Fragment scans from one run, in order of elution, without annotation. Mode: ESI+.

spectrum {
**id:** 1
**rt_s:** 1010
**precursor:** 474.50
mass|norm. int.
62.0595|0.038
104.1059|0.073
147.0665|0.056
184.0740|0.193
263.2391|0.045
282.2829|0.036
306.2774|0.069
307.2855|0.039
337.2762|1.000
338.2807|0.225
339.2841|0.038
341.0204|0.096
369.1216|0.036
415.2847|0.063
417.2447|0.062
429.0894|0.077
437.2598|0.036
445.1203|0.110
446.1274|0.054
447.1219|0.039
453.2402|0.065
457.2390|0.088
460.2848|0.398
461.2767|0.332
462.2782|0.096
468.3556|0.049
469.2210|0.065
470.2493|0.041
}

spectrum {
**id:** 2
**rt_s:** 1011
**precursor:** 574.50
mass|norm. int.
86.0970|0.044
104.1079|0.239
105.1111|0.021
162.9555|0.019
184.0736|0.135
499.2227|0.666
500.2271|0.291
501.2245|0.130
502.2239|0.027
520.3422|0.121
521.3395|0.045
523.2251|0.029
550.3287|0.041
551.3303|0.016
554.2132|0.011
556.5052|0.022
558.2953|1.000
559.3001|0.706
560.2986|0.435
561.3006|0.136
562.3015|0.026
563.3058|0.014
566.3193|0.019
568.3413|0.395
569.3436|0.179
570.3428|0.047
571.3484|0.011
}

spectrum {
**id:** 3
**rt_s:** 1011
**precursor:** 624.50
mass|norm. int.
104.1073|0.092
221.0861|0.081
355.0686|0.286
356.0689|0.092
357.0700|0.073
483.2508|0.096
499.2247|0.170
500.2288|0.053
520.3390|0.073
542.3226|0.229
543.3297|0.097
544.3403|0.063
547.2212|0.148
558.3003|1.000
559.3020|0.323
560.2970|0.150
606.2977|0.645
607.3003|0.262
608.2968|0.145
610.1843|0.319
611.1894|0.263
612.1808|0.238
613.1913|0.103
614.1901|0.098
616.1787|0.269
616.2603|0.089
617.1820|0.120
618.2150|0.066
}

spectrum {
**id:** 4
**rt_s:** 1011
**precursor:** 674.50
mass|norm. int.
104.1064|0.083
184.0755|0.163
341.0166|0.125
355.0729|0.096
429.0909|0.224
430.0813|0.109
499.2218|0.181
520.3340|0.243
542.3231|0.262
554.2273|0.106
558.2944|1.000
559.2977|0.498
560.2991|0.225
582.2903|0.090
606.3104|0.126
616.1740|0.552
617.1772|0.164
651.4043|0.080
654.1509|0.188
654.3131|0.091
655.2804|0.076
656.3490|0.073
657.4198|0.084
659.2531|0.188
659.3765|0.077
660.2654|0.092
662.2944|0.076
666.4113|0.115
}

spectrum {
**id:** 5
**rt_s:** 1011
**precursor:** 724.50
mass|norm. int.
104.1080|0.056
184.0739|0.713
431.2520|0.050
499.2236|0.245
520.3336|0.074
542.3231|0.156
554.2094|0.101
558.2955|1.000
559.2969|0.282
560.2968|0.198
561.3114|0.053
606.2847|0.045
673.1149|0.047
683.4626|0.061
701.1464|0.094
701.3550|0.056
703.5755|0.921
704.5756|0.515
705.5820|0.059
706.1691|0.130
708.1639|0.121
710.3904|0.097
711.4002|0.051
713.3674|0.048
718.2119|0.043
718.3557|0.043
719.5160|0.049
722.4000|0.049
}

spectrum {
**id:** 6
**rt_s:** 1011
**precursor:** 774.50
mass|norm. int.
184.0740|0.299
357.2799|0.347
358.2812|0.096
375.2846|0.083
499.2259|0.155
520.3400|0.128
542.3245|0.139
554.1976|0.064
558.2960|1.000
559.2982|0.338
560.3032|0.144
755.4268|0.067
756.5555|0.154
757.5752|0.061
758.2484|0.090
758.5743|0.093
759.2280|0.082
759.5891|0.113
760.2361|0.080
760.5829|0.242
761.5907|0.245
762.5855|0.093
764.1080|0.077
766.1022|0.101
767.5728|0.093
768.5855|0.142
769.5990|0.082
770.3580|0.062
}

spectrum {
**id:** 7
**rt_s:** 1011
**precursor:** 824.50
mass|norm. int.
104.1052|0.035
184.0737|0.110
357.2775|0.055
429.2396|0.033
431.2542|0.118
432.2558|0.054
499.2294|0.062
520.3447|0.079
521.3609|0.054
542.3207|0.352
543.3295|0.063
558.2960|1.000
559.2980|0.319
560.2985|0.122
582.2859|0.034
803.3564|0.038
806.5560|0.192
807.5641|0.143
808.5806|0.088
809.6158|0.034
810.5916|0.060
811.6105|0.065
812.5970|0.046
817.4186|0.046
819.3862|0.042
819.4702|0.043
821.5303|0.053
822.5361|0.039
}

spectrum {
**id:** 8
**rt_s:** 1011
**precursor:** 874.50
mass|norm. int.
104.1060|0.036
372.3042|0.028
460.2792|0.035
461.2689|0.038
462.2677|0.032
478.2897|0.184
479.3012|0.057
483.2354|0.042
499.2181|0.105
502.2823|0.084
520.3343|0.064
542.3171|0.255
543.3232|0.102
554.1937|0.036
558.2917|1.000
559.2973|0.415
560.2944|0.177
561.2919|0.059
632.2168|0.053
856.0152|0.047
858.4528|0.070
859.4753|0.104
862.4117|0.072
863.4013|0.083
864.4453|0.082
865.6002|0.033
870.5928|0.035
871.5906|0.060
}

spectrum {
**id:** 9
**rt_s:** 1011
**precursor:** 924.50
mass|norm. int.
483.2440|0.024
499.2192|0.097
500.2145|0.022
519.3303|0.018
520.3357|0.320
521.3377|0.125
522.3394|0.025
538.2247|0.019
542.3171|0.591
543.3217|0.202
544.3230|0.046
546.2908|0.017
554.1989|0.036
558.2922|1.000
559.2942|0.301
560.2940|0.074
561.2889|0.031
632.2085|0.024
900.4755|0.021
904.0165|0.030
905.4915|0.031
906.0039|0.017
908.3007|0.034
909.9614|0.017
911.9822|0.027
912.5189|0.025
913.9959|0.032
921.4293|0.018
}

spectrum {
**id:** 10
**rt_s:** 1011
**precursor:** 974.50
mass|norm. int.
478.2992|0.023
499.2189|0.044
500.2223|0.017
502.3067|0.024
520.3376|0.282
521.3384|0.131
542.3189|0.199
543.3241|0.064
558.2958|1.000
559.3043|0.319
560.2970|0.190
561.2954|0.036
562.3088|0.017
566.3131|0.021
606.2927|0.032
950.6007|0.016
951.6020|0.044
952.5893|0.017
955.4929|0.016
955.5820|0.034
956.5952|0.060
958.5519|0.021
960.4132|0.017
963.4091|0.016
964.6199|0.036
965.6506|0.025
966.5062|0.017
972.5601|0.126
}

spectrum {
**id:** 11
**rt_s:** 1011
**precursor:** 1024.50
mass|norm. int.
104.1071|0.031
184.0734|0.037
499.2194|0.041
502.3250|0.051
520.3406|1.000
521.3401|0.451
522.3433|0.087
542.3200|0.204
543.3223|0.057
558.2952|0.786
559.2964|0.285
560.2910|0.097
561.3045|0.030
582.2885|0.028
606.2934|0.034
623.4348|0.073
624.4425|0.032
632.2169|0.039
1001.6499|0.042
1003.3969|0.034
1003.4696|0.029
1005.4288|0.036
1005.5927|0.042
1015.5801|0.043
1019.6036|0.151
1020.6357|0.029
1021.6321|0.112
1022.6287|0.070
}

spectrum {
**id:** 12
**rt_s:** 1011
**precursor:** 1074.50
mass|norm. int.
499.2178|0.068
500.2227|0.025
520.3356|0.060
521.3448|0.022
542.3216|0.204
543.3201|0.079
544.3300|0.021
558.2939|0.770
559.2982|0.269
560.2887|0.162
561.2947|0.022
1050.6440|0.053
1051.1621|0.060
1051.5386|0.023
1051.6509|0.054
1052.1525|0.026
1053.6974|0.023
1057.5763|0.059
1058.5632|0.051
1059.3247|0.020
1059.5881|0.042
1061.6559|1.000
1062.6534|0.640
1063.6675|0.375
1064.6687|0.171
1065.5980|0.021
1065.6962|0.066
1066.4073|0.024
}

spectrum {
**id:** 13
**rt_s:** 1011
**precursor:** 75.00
mass|norm. int.
50.0167|0.031
51.0215|0.011
53.0015|0.087
53.0384|0.036
54.0039|0.029
56.0455|0.022
58.0267|0.034
58.0633|0.031
59.0482|1.000
60.0457|0.043
60.0800|0.058
61.0341|0.131
65.0387|0.024
69.0434|0.103
70.0640|0.174
72.0803|0.025
72.9955|0.017
73.0643|0.050
}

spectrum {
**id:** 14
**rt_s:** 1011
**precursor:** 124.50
mass|norm. int.
55.0536|0.050
58.0644|0.357
59.0482|0.348
59.0712|0.202
60.0430|0.103
61.0255|0.048
65.0368|0.082
69.0694|0.044
72.0792|0.050
73.0649|0.200
77.0364|0.084
79.0526|0.041
81.0714|0.053
91.0554|0.094
93.0325|0.059
93.0538|0.051
97.0676|0.049
100.0724|0.056
106.0637|0.064
107.0742|0.102
108.0794|0.067
109.0136|0.090
114.0921|0.083
117.0703|0.077
118.0847|1.000
119.0865|0.102
121.0285|0.129
122.0943|0.126
}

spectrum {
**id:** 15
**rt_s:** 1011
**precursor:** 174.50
mass|norm. int.
57.0707|0.121
73.0662|0.124
77.0405|0.191
84.9606|0.134
89.0591|0.137
91.0561|0.237
93.0665|0.149
98.9822|0.144
105.0704|0.117
107.0506|0.150
116.0688|0.117
117.0681|0.162
119.0836|0.186
123.1177|0.126
130.0768|0.105
133.0664|0.238
135.0452|0.361
145.1033|0.143
149.0269|0.367
151.1145|0.152
153.0828|0.216
158.1558|1.000
162.0835|0.118
162.1238|0.125
163.0385|0.252
164.1264|0.171
170.0978|0.182
171.1562|0.202
}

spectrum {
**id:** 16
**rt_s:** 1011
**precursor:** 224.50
mass|norm. int.
67.0556|0.191
73.0674|0.160
91.0560|0.226
93.0713|0.239
107.0879|0.174
117.0725|0.151
121.0303|0.149
121.1023|0.159
133.1042|0.145
141.0018|0.155
146.0904|0.174
149.0256|1.000
158.0285|0.170
159.0672|0.259
165.0562|0.396
173.0828|0.184
176.1316|0.149
177.0591|0.255
177.1283|0.162
205.1612|0.703
206.1630|0.181
207.0294|0.187
208.1695|0.148
214.0885|0.164
217.1142|0.234
219.1752|0.359
220.1799|0.451
222.1153|0.209
}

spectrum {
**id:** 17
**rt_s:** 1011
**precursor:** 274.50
mass|norm. int.
57.0712|0.035
81.0702|0.013
107.0483|0.015
121.0293|0.031
149.0245|1.000
149.0591|0.014
150.0282|0.108
150.0711|0.013
151.0287|0.019
161.0988|0.018
167.0730|0.026
171.1170|0.016
179.1015|0.014
184.0742|0.014
201.0479|0.029
202.0546|0.021
205.0877|0.054
206.0876|0.013
215.1756|0.015
221.1301|0.013
239.1501|0.014
256.3037|0.080
257.3021|0.015
258.1194|0.023
259.2015|0.017
269.1870|0.017
270.3166|0.153
271.3200|0.029
}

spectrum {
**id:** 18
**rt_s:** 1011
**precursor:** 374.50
mass|norm. int.
59.0489|0.091
85.0279|0.055
115.1103|0.040
121.1014|0.039
133.0996|0.046
135.1151|0.066
147.1156|0.054
149.0236|0.099
161.1319|0.054
173.1530|0.135
175.1474|0.046
215.1789|0.058
221.1550|0.051
243.2123|0.039
247.1689|0.071
261.1858|0.053
321.2543|0.049
337.2527|0.048
339.2697|0.084
355.2634|0.098
357.2795|1.000
358.2822|0.336
359.2860|0.048
365.2905|0.280
366.2961|0.086
369.2792|0.189
370.2812|0.065
372.3129|0.422
}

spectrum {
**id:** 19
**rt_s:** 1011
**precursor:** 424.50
mass|norm. int.
213.1648|0.034
215.1805|0.054
221.1550|0.043
261.1853|0.037
319.2412|0.036
321.2557|0.042
337.2530|0.169
339.2686|0.127
340.2722|0.041
355.2650|0.338
356.2671|0.105
357.2794|1.000
358.2842|0.384
359.2849|0.051
369.2810|0.190
370.2835|0.058
373.2755|0.193
374.2775|0.060
375.2872|0.133
387.2915|0.136
403.2476|0.109
405.2960|0.034
408.3108|0.209
409.3168|0.070
410.3269|0.180
411.3278|0.049
413.3491|0.050
415.2803|0.076
}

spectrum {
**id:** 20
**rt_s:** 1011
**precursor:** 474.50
mass|norm. int.
104.1086|0.055
147.0686|0.044
184.0742|0.200
221.0870|0.045
295.1013|0.041
306.2841|0.096
337.2765|1.000
338.2784|0.267
339.2820|0.050
341.0209|0.146
342.0190|0.046
369.1248|0.050
415.2827|0.056
417.2411|0.058
429.0932|0.096
430.0942|0.049
445.1212|0.149
446.1180|0.066
453.2317|0.067
457.2311|0.057
458.3298|0.047
460.2860|0.435
461.2778|0.294
462.2693|0.074
463.2949|0.039
468.2411|0.061
468.3459|0.050
469.2217|0.083
}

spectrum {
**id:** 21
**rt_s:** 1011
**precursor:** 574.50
mass|norm. int.
86.0967|0.047
104.1072|0.249
105.1103|0.027
162.9555|0.015
184.0733|0.158
185.0775|0.014
499.2214|0.776
500.2257|0.333
501.2243|0.162
502.2226|0.034
520.3399|0.188
521.3401|0.062
523.2247|0.028
531.2469|0.015
550.3295|0.045
551.3264|0.017
554.2001|0.018
556.5108|0.031
558.2929|0.987
559.2969|1.000
560.2938|0.507
561.2983|0.184
562.3019|0.048
566.3188|0.022
567.3227|0.012
568.3395|0.467
569.3425|0.234
570.3414|0.057
}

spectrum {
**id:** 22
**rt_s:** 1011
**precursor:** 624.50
mass|norm. int.
104.1083|0.112
355.0706|0.163
356.0742|0.061
483.2448|0.115
499.2227|0.202
500.2182|0.048
520.3401|0.051
542.3187|0.262
543.3196|0.091
547.2203|0.162
548.2225|0.058
558.2935|1.000
559.2964|0.330
560.2972|0.155
561.2961|0.048
606.2944|0.597
607.2950|0.228
608.2946|0.151
609.2997|0.052
610.1838|0.278
611.1799|0.167
612.1805|0.116
613.1890|0.074
614.1767|0.045
616.1722|0.210
616.2509|0.105
617.1774|0.074
618.2463|0.078
}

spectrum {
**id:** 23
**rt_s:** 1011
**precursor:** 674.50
mass|norm. int.
104.1068|0.061
184.0744|0.103
341.0146|0.144
355.0674|0.115
356.0710|0.068
429.0919|0.178
430.0844|0.070
431.0820|0.056
499.2201|0.210
500.2227|0.071
520.3336|0.188
542.3174|0.232
554.2037|0.064
558.2932|1.000
559.2928|0.298
560.2979|0.113
582.3031|0.131
610.1532|0.061
616.1767|0.450
617.1807|0.177
653.4111|0.061
654.1298|0.110
654.2867|0.075
655.1454|0.087
658.3181|0.058
659.2697|0.131
660.2399|0.108
667.2913|0.058
}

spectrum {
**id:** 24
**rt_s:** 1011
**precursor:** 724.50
mass|norm. int.
104.1065|0.055
184.0740|0.594
499.2277|0.158
500.2278|0.048
520.3513|0.053
542.3264|0.102
554.2061|0.061
555.2217|0.069
558.2958|1.000
559.2928|0.346
560.3035|0.137
655.1539|0.064
701.5638|0.057
702.1577|0.066
703.3958|0.057
703.5729|0.776
704.4244|0.048
704.5756|0.344
705.5827|0.100
706.1852|0.078
706.5756|0.047
707.4904|0.075
708.1562|0.074
708.4236|0.069
710.3823|0.069
712.3840|0.047
713.4932|0.050
724.5052|0.055
}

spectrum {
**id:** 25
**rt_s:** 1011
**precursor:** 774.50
mass|norm. int.
184.0730|0.322
357.2740|0.278
358.2789|0.053
375.2884|0.050
499.2227|0.195
501.2343|0.056
520.3367|0.077
542.3226|0.114
558.2927|1.000
559.2944|0.329
560.2930|0.127
561.2889|0.053
632.2205|0.066
752.1262|0.074
753.4888|0.065
756.5546|0.088
757.5480|0.070
758.2188|0.152
758.5599|0.090
759.1942|0.119
760.2172|0.066
760.5816|0.243
761.5732|0.117
762.5894|0.057
766.1075|0.106
767.2528|0.048
768.1717|0.106
772.5793|0.071
}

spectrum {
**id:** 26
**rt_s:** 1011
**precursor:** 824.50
mass|norm. int.
104.1039|0.052
184.0735|0.072
415.2785|0.032
431.2472|0.079
499.2231|0.113
500.2253|0.033
520.3362|0.066
542.3234|0.276
543.3246|0.093
544.3024|0.032
554.2106|0.054
558.2964|1.000
559.2964|0.247
560.2951|0.122
561.2965|0.031
582.2785|0.037
606.2968|0.037
785.5930|0.062
805.5664|0.031
806.5627|0.269
807.5649|0.117
808.5578|0.034
809.5949|0.034
810.5948|0.071
816.3389|0.049
818.5152|0.031
820.5071|0.040
822.5377|0.050
}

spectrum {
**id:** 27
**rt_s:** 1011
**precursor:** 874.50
mass|norm. int.
461.2701|0.044
478.2919|0.201
479.2877|0.064
483.2502|0.038
499.2211|0.083
500.2353|0.044
502.2910|0.056
520.3395|0.102
542.3177|0.316
543.3283|0.073
544.3135|0.037
558.2957|1.000
559.2989|0.366
560.3036|0.102
582.2787|0.052
606.2896|0.037
844.4047|0.030
853.9769|0.030
855.5439|0.034
858.4584|0.037
859.5698|0.039
860.4559|0.070
861.0314|0.041
861.4962|0.058
862.4333|0.065
863.4253|0.031
864.4385|0.031
870.5770|0.033
}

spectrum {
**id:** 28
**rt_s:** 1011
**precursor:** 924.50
mass|norm. int.
104.1077|0.016
483.2432|0.011
499.2230|0.049
502.3224|0.017
516.2428|0.015
520.3420|0.755
521.3455|0.263
522.2927|0.010
522.3486|0.049
542.3249|0.427
543.3285|0.142
544.3329|0.033
558.2979|1.000
559.3027|0.250
560.2989|0.074
561.2996|0.019
906.2533|0.012
917.9818|0.011
}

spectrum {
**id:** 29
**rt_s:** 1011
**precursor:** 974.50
mass|norm. int.
104.1076|0.017
478.2921|0.027
499.2298|0.034
500.2221|0.033
520.3393|0.347
521.3416|0.106
522.3539|0.022
542.3191|0.158
543.3247|0.041
558.2951|1.000
559.3007|0.381
560.2956|0.197
561.2955|0.039
562.3164|0.020
566.3224|0.021
582.2952|0.042
606.2975|0.026
950.5770|0.023
951.5830|0.030
952.5911|0.023
953.5892|0.017
956.5839|0.049
957.6016|0.027
964.6315|0.027
968.5435|0.018
970.5605|0.037
971.5566|0.035
972.5474|0.097
}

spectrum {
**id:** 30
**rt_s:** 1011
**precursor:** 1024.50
mass|norm. int.
104.1048|0.032
184.0738|0.037
499.2181|0.042
502.3245|0.046
520.3402|1.000
521.3456|0.446
522.3459|0.080
523.3568|0.026
534.3581|0.030
542.3254|0.166
543.3287|0.039
544.3395|0.030
558.2982|0.572
559.3030|0.215
560.2979|0.096
582.2963|0.023
623.4344|0.097
624.4459|0.036
632.2314|0.022
1001.6691|0.025
1003.6199|0.030
1004.5781|0.027
1013.5368|0.021
1016.6104|0.025
1019.6038|0.049
1020.6103|0.049
1021.6208|0.082
1022.6367|0.072
}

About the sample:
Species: Homo sapiens
MS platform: TripleTOF 5600+
Study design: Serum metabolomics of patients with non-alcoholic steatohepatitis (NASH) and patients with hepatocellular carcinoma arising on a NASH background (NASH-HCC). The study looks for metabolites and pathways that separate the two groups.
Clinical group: NASH without carcinoma
Method: SWATH positive mode
Material: serum
Title: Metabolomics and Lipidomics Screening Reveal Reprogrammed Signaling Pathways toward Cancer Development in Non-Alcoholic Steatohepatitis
